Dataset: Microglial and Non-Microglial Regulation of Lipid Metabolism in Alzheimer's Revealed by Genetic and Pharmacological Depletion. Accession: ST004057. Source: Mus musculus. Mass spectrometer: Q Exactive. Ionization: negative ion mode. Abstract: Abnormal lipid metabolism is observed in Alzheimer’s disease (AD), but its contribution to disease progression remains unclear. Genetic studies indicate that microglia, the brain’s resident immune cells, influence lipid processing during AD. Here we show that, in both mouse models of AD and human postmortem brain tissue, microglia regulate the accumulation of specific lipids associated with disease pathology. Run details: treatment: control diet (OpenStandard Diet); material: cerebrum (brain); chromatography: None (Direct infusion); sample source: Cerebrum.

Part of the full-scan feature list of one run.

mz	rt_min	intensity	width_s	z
778.573	0.36	4.3e4	4	-
553.185	0.36	3.9e4	4	-
971.940	0.36	3.4e4	5	-
583.951	0.36	4.6e4	3	-
695.544	0.36	3.7e4	10	-
625.466	0.36	3.4e4	6	-
879.604	0.36	3.2e4	9	-
792.433	0.37	2.9e4	4	-
693.944	0.40	4.7e4	4	-
567.957	0.40	4.4e4	7	-
660.551	0.40	4.3e4	24	-
852.573	0.40	3.7e4	21	-
743.456	0.40	3.6e4	4	-
975.422	0.40	3.3e4	7	-
581.476	0.41	4.6e4	5	-
916.922	0.41	4.4e4	8	-
786.391	0.41	4.2e4	16	-
561.377	0.41	4.1e4	23	-
760.484	0.41	3.9e4	9	-
721.500	0.41	3.9e4	18	-
765.524	0.41	3.4e4	4	-
770.526	0.41	3.3e4	16	-
604.965	0.41	2.9e4	3	-
746.486	0.42	4.3e4	15	-
652.449	0.42	4.3e4	7	-
701.439	0.42	3.6e4	8	-
595.914	0.42	3.5e4	7	-
645.347	0.42	3.5e4	7	-
651.442	0.42	3.4e4	10	-
613.301	0.42	3.2e4	7	-
842.588	0.42	2.9e4	4	-
622.357	0.42	2.9e4	4	-
617.354	0.42	2.7e4	5	-
957.786	0.42	2.7e4	5	-
585.471	0.43	3.0e4	9	-
805.519	0.43	4.5e4	9	1
830.532	0.43	3.7e4	23	-
898.505	0.43	3.2e4	4	-
860.433	0.43	2.8e4	7	-
943.799	0.44	4.3e4	12	-
691.526	0.44	4.2e4	8	-
922.919	0.44	3.8e4	7	-
798.535	0.44	3.7e4	6	-
630.265	0.44	3.4e4	4	-
621.123	0.44	3.3e4	6	-
834.619	0.46	3.4e4	4	-
630.356	0.47	3.4e4	4	-
844.944	0.47	3.4e4	22	-
567.533	0.47	3.3e4	10	-
683.945	0.48	4.3e4	5	-
866.517	0.48	3.3e4	13	-
815.562	0.49	3.7e4	6	-
752.847	0.49	3.7e4	8	-
678.906	0.49	3.3e4	7	-
810.437	0.50	5.0e4	35	-
653.497	0.50	3.5e4	7	-
834.429	0.50	3.5e4	5	-
887.608	0.50	3.5e4	8	-
583.951	0.50	3.4e4	12	-
842.588	0.50	3.3e4	4	-
934.422	0.50	2.5e4	3	-
774.526	0.50	3.7e4	6	-
770.503	0.50	3.5e4	8	-
581.273	0.54	4.8e4	14	-
723.454	0.54	4.4e4	19	-
916.920	0.54	4.4e4	9	-
971.940	0.54	3.8e4	10	-
993.421	0.54	3.5e4	3	-
888.479	0.54	2.6e4	5	-
728.375	0.55	5.0e4	23	-
633.949	0.55	4.8e4	8	-
727.001	0.55	3.7e4	9	-
700.525	0.55	3.6e4	21	-
678.402	0.55	3.4e4	4	-
581.476	0.55	3.3e4	8	-
727.545	0.55	3.1e4	13	-
601.358	0.55	2.7e4	4	-
699.494	0.56	4.7e4	10	-
806.931	0.56	4.4e4	14	-
817.533	0.56	4.2e4	22	-
786.390	0.56	4.1e4	17	-
571.310	0.56	3.9e4	17	-
691.526	0.56	3.9e4	15	-
792.438	0.56	3.8e4	8	-
798.535	0.56	3.8e4	5	-
713.493	0.56	3.6e4	3	-
765.308	0.56	3.6e4	8	-
678.463	0.56	3.1e4	6	-
693.943	0.56	3.1e4	6	-
863.608	0.56	3.0e4	8	-
830.589	0.56	2.7e4	5	-
797.546	0.57	3.6e4	13	-
784.484	0.57	3.1e4	4	-
801.433	0.57	4.7e4	12	-
796.511	0.57	3.9e4	5	-
602.452	0.57	3.9e4	10	-
723.978	0.57	3.6e4	5	-
740.383	0.57	3.6e4	20	-
581.513	0.57	3.4e4	7	-
630.265	0.57	3.2e4	5	-
720.469	0.57	2.6e4	4	-
683.946	0.58	4.6e4	4	-
735.978	0.58	4.5e4	17	-
722.949	0.58	4.3e4	6	-
836.577	0.58	3.8e4	7	-
785.550	0.58	3.3e4	4	-
639.481	0.58	2.9e4	7	-
868.430	0.59	3.3e4	6	-
773.993	0.62	3.9e4	13	-
866.516	0.63	4.9e4	7	-
850.550	0.63	3.7e4	15	-
673.342	0.63	2.9e4	6	-
552.455	0.63	4.2e4	4	-
686.855	0.63	4.2e4	8	-
880.942	0.63	3.7e4	6	-
734.969	0.63	3.1e4	4	-
816.931	0.63	2.7e4	5	-
920.940	0.63	2.6e4	4	-
826.514	0.64	4.5e4	6	-
851.429	0.64	4.0e4	14	-
657.948	0.64	3.7e4	5	-
752.847	0.64	3.5e4	10	-
784.985	0.64	3.5e4	3	-
569.404	0.64	3.4e4	9	-
854.495	0.64	3.2e4	8	-
727.002	0.64	3.2e4	4	-
587.498	0.64	3.1e4	5	-
845.563	0.64	2.9e4	4	-
622.955	0.64	2.6e4	7	-
659.449	0.65	4.6e4	14	-
603.301	0.65	4.5e4	14	-
868.947	0.65	3.3e4	7	-
898.505	0.65	2.7e4	4	-
801.433	0.66	3.9e4	5	-
575.269	0.66	3.6e4	26	-
597.347	0.66	3.6e4	7	-
615.300	0.66	3.6e4	3	-
822.525	0.66	3.5e4	12	-
560.959	0.66	3.3e4	6	-
884.411	0.66	3.2e4	5	-
678.402	0.66	2.9e4	4	-
807.933	0.66	2.9e4	5	-
733.935	0.67	4.7e4	25	-
779.154	0.67	4.4e4	6	-
643.948	0.67	3.3e4	7	-
842.434	0.67	3.2e4	4	-
602.507	0.67	3.0e4	3	-
683.223	0.68	4.6e4	6	-
966.917	0.68	4.4e4	20	-
818.434	0.68	4.3e4	9	-
695.544	0.68	4.2e4	18	-
571.017	0.68	4.0e4	8	-
645.347	0.68	3.9e4	12	-
659.326	0.68	3.7e4	4	-
742.441	0.68	3.7e4	8	-
583.951	0.70	3.9e4	3	-
759.437	0.70	2.8e4	5	-
560.988	0.72	4.8e4	8	-
615.299	0.72	3.3e4	4	-
569.404	0.72	3.3e4	3	-
569.243	0.72	3.3e4	5	-
842.588	0.72	3.3e4	8	-
554.953	0.73	4.9e4	14	-
677.448	0.73	4.5e4	10	-
656.941	0.73	3.6e4	8	-
892.485	0.73	3.4e4	13	-
796.511	0.73	3.3e4	13	-
649.951	0.73	3.2e4	5	-
581.513	0.74	4.2e4	37	-
907.926	0.74	3.6e4	6	-
724.448	0.74	3.1e4	8	-
650.401	0.75	5.0e4	39	-
866.500	0.75	4.1e4	3	-
667.513	0.75	3.8e4	18	-
681.528	0.75	3.6e4	20	-
565.518	0.75	3.6e4	15	-
613.091	0.75	3.6e4	8	-
804.953	0.75	3.4e4	5	-
854.495	0.75	3.4e4	4	-
759.978	0.75	3.1e4	4	-
625.466	0.75	3.0e4	4	-
801.433	0.75	2.9e4	7	-
683.946	0.76	4.6e4	14	-
736.390	0.76	4.3e4	12	-
983.810	0.76	4.2e4	4	-
743.456	0.76	4.1e4	5	-
943.800	0.76	4.0e4	49	-
784.484	0.76	4.0e4	7	-
652.449	0.76	3.7e4	6	-
561.377	0.76	3.7e4	4	-
819.515	0.76	3.6e4	4	-
735.441	0.76	3.6e4	3	-
834.485	0.76	3.5e4	7	-
701.439	0.76	3.4e4	6	-
601.358	0.76	3.3e4	8	-
614.397	0.76	3.2e4	4	-
782.495	0.76	3.1e4	9	-
777.562	0.76	3.0e4	9	-
678.906	0.76	3.0e4	10	-
567.957	0.76	3.0e4	8	-
713.994	0.77	3.4e4	6	-
851.430	0.77	2.9e4	5	-
822.525	0.77	3.5e4	4	-
785.551	0.81	3.9e4	6	-
581.476	0.81	3.6e4	6	-
959.923	0.81	3.2e4	4	-
742.441	0.83	3.5e4	9	-
841.531	0.84	4.7e4	5	-
967.922	0.84	3.6e4	16	-
861.545	0.84	3.3e4	5	-
770.951	0.84	3.3e4	5	-
778.573	0.84	3.5e4	8	-
601.514	0.85	4.2e4	24	-
766.394	0.85	3.9e4	5	-
661.544	0.85	3.3e4	7	-
598.495	0.85	3.3e4	3	-
695.543	0.85	3.0e4	3	-
986.932	0.85	2.8e4	4	-
692.444	0.85	2.8e4	5	-
712.368	0.85	2.5e4	5	-
565.437	0.85	2.5e4	6	-
836.941	0.86	3.3e4	7	-
855.499	0.86	2.8e4	4	-
880.941	0.86	2.5e4	13	-
818.529	0.87	4.3e4	35	-
864.567	0.87	4.3e4	28	-
866.501	0.87	4.3e4	3	-
866.927	0.87	3.6e4	5	-
743.456	0.87	3.3e4	6	-
884.928	0.87	3.1e4	7	-
734.970	0.87	2.8e4	5	-
560.959	0.87	2.8e4	9	-
844.604	0.87	2.8e4	3	-
892.484	0.87	2.7e4	4	-
806.931	0.88	4.5e4	22	1
887.607	0.88	4.1e4	8	-
599.955	0.88	3.3e4	4	-
720.469	0.88	2.8e4	4	-
632.950	0.88	2.6e4	4	-
552.271	0.88	2.5e4	3	-
797.546	0.89	4.2e4	6	-
834.619	0.89	4.2e4	14	-
723.454	0.89	4.1e4	19	-
802.513	0.89	4.0e4	10	-
724.448	0.89	3.7e4	2	-
610.955	0.89	3.5e4	13	-
860.636	0.89	3.3e4	2	-
823.579	0.89	2.9e4	5	-
806.528	0.90	4.3e4	16	-
942.421	0.90	3.4e4	24	-
818.434	0.90	3.3e4	3	-
841.499	0.90	3.1e4	6	-
643.948	0.90	2.7e4	7	-
724.430	0.90	2.5e4	3	-
631.331	0.91	3.2e4	6	-
568.450	0.92	2.2e4	4	-
558.333	0.93	2.8e4	4	-
651.627	0.93	2.7e4	3	-
796.511	0.94	3.1e4	27	-
759.433	0.94	2.9e4	6	-
770.950	0.94	2.9e4	8	-
866.516	0.96	4.0e4	10	-
836.941	0.96	3.9e4	3	-
986.931	0.96	3.7e4	3	-
751.436	0.96	3.1e4	16	-
754.572	0.96	2.8e4	3	-
892.426	0.96	2.7e4	9	-
892.531	0.96	2.7e4	4	-
746.486	0.96	2.6e4	5	-
770.503	0.96	2.6e4	4	-
763.000	0.96	2.4e4	5	-
957.786	0.96	2.1e4	5	-
626.443	0.97	4.3e4	28	-
801.433	0.97	4.1e4	6	-
983.810	0.97	3.9e4	10	-
884.929	0.97	3.9e4	4	-
701.438	0.97	3.8e4	5	-
700.414	0.97	3.6e4	3	-
656.444	0.97	3.5e4	18	-
892.616	0.97	3.2e4	10	-
830.589	0.97	3.1e4	7	-
622.956	0.97	2.8e4	5	-
661.544	0.98	3.5e4	7	-
920.941	0.98	3.0e4	5	-
653.498	0.98	2.8e4	10	-
724.447	0.98	2.7e4	5	-
568.967	0.98	3.9e4	4	-
934.940	0.98	2.8e4	4	-
906.924	1.00	3.5e4	6	-
583.951	1.00	3.2e4	6	-
860.635	1.00	2.7e4	4	-
959.922	1.01	4.2e4	12	-
686.855	1.01	3.9e4	17	-
774.526	1.01	3.7e4	26	-
665.570	1.01	3.7e4	6	-
780.528	1.01	3.6e4	9	-
766.394	1.01	3.0e4	7	-
751.503	1.02	4.0e4	15	-
841.499	1.02	2.9e4	15	-
618.949	1.02	2.8e4	3	-
830.532	1.03	3.9e4	21	-
807.547	1.03	3.2e4	4	-
866.925	1.03	3.0e4	9	-
712.369	1.03	2.4e4	5	-
898.505	1.04	4.4e4	22	-
688.390	1.04	4.2e4	4	-
815.561	1.04	3.9e4	30	-
602.452	1.04	3.8e4	10	-
736.390	1.04	3.6e4	6	-
598.495	1.04	3.0e4	9	-
623.596	1.04	3.0e4	8	-
747.494	1.04	2.8e4	5	-
561.377	1.04	2.7e4	4	-
907.925	1.04	4.2e4	18	-
631.331	1.04	3.8e4	6	-
794.567	1.04	3.3e4	19	-
851.429	1.04	3.1e4	6	-
630.265	1.04	2.8e4	5	-
940.827	1.04	2.6e4	3	-
784.985	1.05	4.3e4	9	-
691.526	1.05	3.8e4	31	-
854.495	1.05	3.8e4	24	-
786.390	1.05	3.6e4	5	-
819.515	1.05	3.5e4	4	-
866.501	1.05	3.4e4	8	-
770.504	1.05	3.3e4	5	-
720.400	1.05	3.3e4	5	-
633.948	1.05	3.3e4	8	-
809.429	1.05	3.3e4	3	-
695.544	1.05	3.2e4	11	-
623.465	1.05	2.6e4	5	-
651.554	1.05	2.5e4	4	-
700.525	1.06	4.7e4	21	-
966.917	1.06	4.2e4	10	-
797.547	1.06	4.1e4	10	-
841.531	1.06	4.1e4	9	-
943.425	1.06	4.0e4	13	-
976.421	1.06	3.8e4	7	-
667.513	1.06	3.7e4	4	-
818.434	1.06	3.2e4	8	-
880.941	1.06	3.0e4	4	-
678.402	1.07	3.7e4	7	-
716.940	1.10	3.8e4	5	-
821.543	1.10	3.6e4	7	-
568.954	1.10	3.4e4	4	-
801.432	1.10	3.3e4	4	-
892.531	1.10	2.8e4	6	-
974.919	1.11	4.0e4	27	-
834.564	1.11	2.8e4	5	-
844.640	1.12	4.9e4	21	-
568.450	1.12	3.7e4	3	-
593.952	1.12	3.0e4	6	-
670.957	1.12	2.3e4	4	-
559.310	1.13	3.3e4	15	-
606.962	1.13	2.9e4	16	-
920.941	1.13	2.8e4	6	-
651.554	1.13	2.6e4	3	-
721.500	1.14	4.6e4	6	-
751.939	1.14	3.7e4	4	-
733.935	1.14	3.5e4	7	-
982.840	1.14	3.2e4	7	-
834.484	1.14	3.1e4	7	-
560.958	1.14	2.6e4	3	-
630.265	1.14	2.6e4	5	-
575.268	1.14	2.6e4	3	-
587.499	1.14	2.5e4	9	-
552.455	1.14	2.1e4	4	-
659.449	1.15	4.7e4	12	-
782.494	1.15	4.0e4	5	-
784.985	1.15	3.3e4	3	-
565.518	1.15	3.2e4	11	-
724.448	1.15	2.9e4	4	-
804.952	1.15	2.6e4	4	-
940.826	1.15	2.6e4	4	-
712.985	1.15	2.4e4	6	-
723.978	1.16	4.5e4	40	-
852.573	1.16	4.1e4	30	-
961.935	1.16	3.4e4	5	-
836.941	1.16	3.3e4	10	-
809.431	1.16	3.2e4	4	-
572.350	1.16	3.0e4	8	-
698.491	1.16	2.9e4	5	-
701.439	1.16	2.8e4	4	-
992.416	1.16	2.8e4	4	-
553.185	1.16	2.4e4	6	-
651.442	1.16	2.3e4	6	-
587.343	1.16	2.1e4	7	-
906.924	1.17	3.0e4	4	-
806.529	1.17	2.5e4	6	-
688.389	1.17	2.5e4	6	-
803.561	1.18	2.6e4	7	-
834.563	1.19	2.7e4	5	-
568.450	1.19	2.5e4	4	-
810.436	1.22	3.8e4	12	-
830.589	1.22	3.1e4	5	-
943.424	1.22	2.9e4	6	-
866.501	1.22	2.8e4	8	-
724.430	1.23	3.6e4	4	-
967.922	1.24	2.8e4	4	-
561.377	1.24	2.7e4	9	-
